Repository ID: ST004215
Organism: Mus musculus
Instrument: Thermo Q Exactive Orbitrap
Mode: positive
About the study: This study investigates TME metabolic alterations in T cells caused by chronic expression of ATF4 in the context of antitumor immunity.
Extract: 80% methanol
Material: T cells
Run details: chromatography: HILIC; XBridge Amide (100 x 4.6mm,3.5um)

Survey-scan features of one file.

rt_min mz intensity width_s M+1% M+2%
4.75 116.0706 5.9e5 34 - -
4.80 83.0603 6.6e6 45 - -
4.83 81.0447 3.2e6 5 - -
4.89 81.0447 3.2e6 29 - -
5.03 393.1725 9.0e6 45 21 2
5.03 83.0603 6.7e6 10 - -
5.06 133.1053 1.9e6 9 - -
5.20 205.1544 9.3e5 33 9 -
5.29 122.0811 1.1e6 21 - -
5.32 81.0447 3.3e6 24 - -
5.32 95.0603 9.2e5 102 - -
5.32 284.3307 5.8e5 9 21 -
5.40 133.1053 1.8e6 9 - -
5.55 83.0603 6.0e6 7 - -
5.57 166.0860 4.8e6 22 - -
5.57 116.0706 6.0e5 48 - -
5.66 81.0447 3.0e6 24 - -
5.66 208.1540 1.1e6 40 10 -
5.66 120.9662 6.2e5 101 - -
5.75 83.0603 6.1e6 33 - -
5.80 230.1396 6.9e5 103 - -
5.83 125.0709 6.9e5 57 - -
5.89 90.0549 1.2e6 88 - -
5.89 221.1694 9.4e5 7 24 -
5.92 166.0860 5.3e6 14 - -
5.92 150.0582 1.5e6 74 - -
5.95 81.0447 2.8e6 16 - -
5.98 130.1591 1.5e6 7 8 -
6.03 146.1650 3.9e6 31 7 -
6.03 136.9400 1.3e6 124 - -
6.06 81.0448 2.4e6 7 - -
6.06 120.9662 7.5e5 21 - -
6.06 105.0423 6.0e5 144 4 -
6.09 190.1435 7.8e5 22 9 3
6.15 139.0500 7.0e5 21 5 -
6.18 83.0603 5.5e6 9 - -
6.18 124.0869 2.0e6 64 7 -
6.18 122.0811 1.3e6 71 - -
6.21 166.0861 5.2e6 35 - -
6.21 133.1050 2.3e6 74 - -
